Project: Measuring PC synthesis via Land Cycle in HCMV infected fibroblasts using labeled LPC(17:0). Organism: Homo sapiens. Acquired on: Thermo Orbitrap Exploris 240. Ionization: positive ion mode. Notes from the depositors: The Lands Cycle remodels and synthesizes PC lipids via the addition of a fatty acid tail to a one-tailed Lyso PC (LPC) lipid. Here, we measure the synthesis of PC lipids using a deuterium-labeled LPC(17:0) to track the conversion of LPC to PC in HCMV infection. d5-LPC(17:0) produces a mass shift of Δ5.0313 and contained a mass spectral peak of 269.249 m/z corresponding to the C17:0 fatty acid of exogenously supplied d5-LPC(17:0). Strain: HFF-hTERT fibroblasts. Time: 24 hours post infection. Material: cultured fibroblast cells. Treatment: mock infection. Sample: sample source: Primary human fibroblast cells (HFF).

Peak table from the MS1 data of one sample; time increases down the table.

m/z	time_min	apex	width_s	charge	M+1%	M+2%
600.520	5.07	1.2e5	12	1	40	-
572.488	5.07	1.0e5	11	1	38	-
962.733	5.07	8.7e4	6	-	-	-
326.305	5.07	8.1e4	8	1	31	-
353.341	5.07	4.9e4	3	-	-	-
557.413	5.09	6.0e5	5	2	65	-
209.117	5.09	2.0e5	60	1	19	-
354.337	5.09	1.2e5	7	-	-	-
336.326	5.09	1.0e5	8	-	-	-
452.394	5.09	9.1e4	10	-	-	-
1096.792	5.09	8.9e4	4	1	83	-
508.376	5.09	8.8e4	12	1	34	-
375.366	5.09	5.0e4	11	-	-	-
772.273	5.09	5.0e4	12	-	-	-
455.457	5.09	4.9e4	4	-	-	-
535.902	5.10	2.6e5	5	-	-	-
730.567	5.10	1.4e5	5	1	44	-
1052.766	5.10	1.3e5	4	1	46	-
548.900	5.10	1.2e5	3	2	44	-
508.340	5.10	1.1e5	7	-	-	-
726.491	5.10	7.2e4	7	-	-	-
526.887	5.10	6.4e4	5	-	-	-
381.261	5.10	5.6e4	7	-	-	-
376.319	5.10	5.5e4	6	-	-	-
582.316	5.10	5.0e4	7	-	-	-
482.324	5.11	2.4e5	7	1	27	-
504.306	5.11	1.7e5	7	1	27	-
373.311	5.11	6.4e4	7	-	-	-
441.280	5.11	6.2e4	7	-	-	-
612.519	5.11	5.4e4	14	-	-	-
331.284	5.13	5.6e5	7	1	21	-
513.387	5.13	2.9e5	5	2	66	-
1008.739	5.13	1.6e5	5	1	74	-
239.237	5.13	1.0e5	7	-	-	-
526.288	5.13	7.8e4	7	-	-	-
378.266	5.13	6.3e4	7	-	-	-
379.263	5.14	2.2e5	7	1	31	-
257.247	5.14	1.4e5	7	-	-	-
683.542	5.14	8.0e4	4	-	-	-
341.268	5.14	7.8e4	13	-	-	-
398.335	5.14	6.1e4	18	-	-	-
422.273	5.14	5.4e4	6	-	-	-
491.374	5.16	2.6e5	4	2	50	-
374.307	5.16	2.4e5	7	1	26	-
964.713	5.16	2.0e5	4	1	58	-
401.245	5.16	1.9e5	7	-	-	-
686.541	5.16	1.5e5	6	1	53	-
700.454	5.16	1.3e5	11	-	-	-
560.334	5.16	1.1e5	7	-	-	-
423.270	5.16	9.5e4	7	-	-	-
369.240	5.16	8.8e4	7	-	-	-
702.470	5.16	8.1e4	15	-	-	-
592.420	5.16	5.8e4	6	-	-	-
273.221	5.16	5.7e4	17	-	-	-
285.221	5.16	5.7e4	7	-	-	-
546.353	5.17	1.6e5	9	1	36	-
265.252	5.17	1.5e5	8	-	-	-
1020.776	5.17	7.8e4	7	1	68	-
602.382	5.17	6.5e4	8	-	-	-
415.237	5.17	6.3e4	7	-	-	-
519.405	5.17	6.0e4	5	2	77	-
247.242	5.17	5.9e4	6	-	-	-
400.248	5.17	5.3e4	7	-	-	-
920.686	5.18	2.0e5	5	1	53	-
680.449	5.18	1.8e5	8	1	38	-
642.515	5.18	1.8e5	5	1	42	-
469.361	5.18	1.6e5	5	2	69	-
835.585	5.18	8.2e4	2	2	86	-
752.506	5.18	8.1e4	6	1	44	-
397.273	5.18	6.5e4	9	-	-	-
304.261	5.20	2.0e5	7	1	22	-
682.465	5.20	6.9e4	9	1	52	-
537.535	5.20	5.4e4	7	-	-	-
598.489	5.21	2.1e5	6	1	43	-
814.074	5.21	9.4e4	5	-	-	-
533.718	5.21	8.5e4	3	-	-	-
548.394	5.21	6.8e4	5	3	110	-
876.660	5.22	2.2e5	5	1	50	-
791.559	5.22	1.9e5	5	2	77	-
550.387	5.22	1.3e5	16	-	-	-
447.348	5.22	1.2e5	5	2	50	-
769.546	5.24	3.2e5	4	2	91	-
684.396	5.24	8.3e4	9	-	-	-
1078.818	5.24	8.0e4	5	1	81	-
560.415	5.24	5.1e4	4	-	-	-
747.533	5.25	4.8e5	4	2	91	-
704.486	5.25	3.1e5	10	1	45	-
832.635	5.25	2.5e5	5	1	47	-
374.290	5.25	2.0e5	7	1	23	-
504.367	5.25	1.1e5	4	3	95	-
548.426	5.25	9.9e4	5	2	71	-
519.043	5.25	8.1e4	5	3	128	-
554.462	5.27	1.9e5	6	1	37	-
340.394	5.27	7.4e4	8	-	-	-
788.608	5.28	2.8e5	4	1	42	15
270.279	5.28	1.5e5	12	-	-	-
706.465	5.28	1.2e5	7	1	48	-
703.538	5.28	7.7e4	12	-	-	-
726.491	5.28	6.1e4	6	-	-	-
715.473	5.28	5.9e4	7	-	-	-
708.481	5.29	7.7e4	11	-	-	-
391.342	5.31	3.9e5	6	1	20	-
664.454	5.31	2.3e5	10	1	43	-
489.692	5.31	1.7e5	6	3	61	-
475.016	5.31	1.4e5	4	3	108	-
510.436	5.31	1.2e5	5	1	28	-
408.368	5.31	8.4e4	8	-	-	-
343.169	5.31	7.6e4	12	-	-	-
700.252	5.31	5.4e4	45	-	-	-
696.480	5.32	3.2e5	7	1	38	-
744.583	5.32	2.5e5	4	1	45	-
577.447	5.32	2.1e5	5	2	49	-
714.470	5.32	1.2e5	8	-	-	-
460.341	5.32	1.0e5	4	3	123	-
1136.859	5.32	8.2e4	3	1	46	-
439.320	5.33	1.2e5	7	1	26	-
622.515	5.33	8.9e4	20	-	-	-
575.355	5.35	5.3e5	5	1	34	-
678.470	5.35	4.1e5	12	1	38	10
278.245	5.35	3.0e5	14	-	-	-
258.270	5.35	1.1e5	6	-	-	-
597.337	5.35	9.1e4	4	1	33	-
466.410	5.35	7.2e4	7	-	-	-
429.089	5.35	6.8e4	7	-	-	-
466.329	5.35	6.5e4	6	-	-	-
383.313	5.35	5.5e4	5	-	-	-
553.373	5.35	5.2e4	5	-	-	-
654.494	5.36	2.8e5	5	1	48	-
700.556	5.36	1.7e5	6	1	47	-
487.447	5.36	1.4e5	4	1	22	-
539.551	5.36	1.0e5	12	-	-	-
674.483	5.36	8.1e4	4	-	-	-
356.327	5.36	7.0e4	5	-	-	-
420.345	5.36	6.9e4	26	-	-	-
378.309	5.36	5.1e4	7	-	-	-
591.329	5.36	4.9e4	4	-	-	-
606.468	5.38	2.7e5	5	2	67	-
628.194	5.38	2.2e5	5	1	51	40
286.301	5.38	1.7e5	19	-	-	-
740.485	5.38	8.9e4	9	1	46	-
1256.903	5.38	7.7e4	5	-	-	-
367.282	5.38	7.6e4	7	-	-	-
612.447	5.38	6.5e4	4	-	-	-
327.289	5.38	6.0e4	7	-	-	-
716.486	5.38	5.4e4	16	-	-	-
656.530	5.39	1.9e5	4	1	32	-
606.941	5.39	1.3e5	3	2	57	-
1212.876	5.39	1.1e5	4	1	86	-
380.352	5.39	7.8e4	20	-	-	-
722.496	5.40	3.0e5	7	1	35	-
1168.849	5.40	1.9e5	4	1	67	20
419.237	5.40	1.2e5	6	1	40	-
417.357	5.40	6.9e4	7	-	-	-
409.292	5.40	5.6e4	10	-	-	-
584.929	5.42	2.4e5	4	2	46	-
439.339	5.42	1.8e5	5	1	32	20
690.470	5.42	1.6e5	8	1	42	-
455.334	5.43	3.4e5	6	1	28	-
450.379	5.43	9.5e4	5	-	-	-
1124.823	5.44	2.6e5	5	1	72	17
562.916	5.44	2.6e5	3	2	71	-
415.342	5.44	1.4e5	6	1	28	-
612.504	5.44	1.2e5	4	1	32	-
635.330	5.44	6.4e4	5	-	-	-
1252.945	5.44	5.8e4	5	-	-	-
651.567	5.44	5.1e4	7	-	-	-
1080.797	5.46	4.1e5	4	1	65	19
635.489	5.46	3.3e5	5	2	80	-
540.903	5.46	3.3e5	4	2	73	-
398.363	5.46	3.0e5	22	1	28	-
296.295	5.46	6.7e4	6	-	-	-
703.473	5.46	4.9e4	11	-	-	-
568.478	5.47	8.2e4	4	-	-	-
518.889	5.48	1.7e5	3	2	69	-
337.271	5.48	1.1e5	5	-	-	-
365.283	5.48	5.3e4	4	-	-	-
1036.770	5.50	4.7e5	4	1	59	22
664.510	5.50	4.2e5	5	2	86	-
286.301	5.50	2.5e5	3	-	-	-
317.305	5.50	2.1e5	5	1	25	-
487.447	5.50	1.4e5	5	-	-	-
508.376	5.50	5.8e4	16	-	-	-
397.292	5.51	3.0e5	7	1	19	-
530.420	5.51	1.1e5	9	-	-	-
283.263	5.51	7.0e4	27	-	-	-
537.192	5.51	6.0e4	3	-	-	-
392.337	5.51	5.1e4	6	-	-	-
524.452	5.51	4.9e4	3	-	-	-
476.431	5.53	1.2e5	7	-	-	-
417.336	5.53	8.9e4	7	1	31	-
315.232	5.53	6.0e4	5	-	-	-
306.277	5.54	4.4e5	8	1	26	-
363.250	5.54	3.9e5	6	1	21	-
693.530	5.54	3.8e5	5	2	62	-
442.389	5.54	3.2e5	5	1	34	-
567.582	5.54	1.2e5	6	1	44	-
662.500	5.54	1.0e5	10	1	50	-
341.269	5.54	9.2e4	7	-	-	-
706.501	5.54	7.4e4	13	-	-	-
483.376	5.55	6.1e5	4	2	57	-
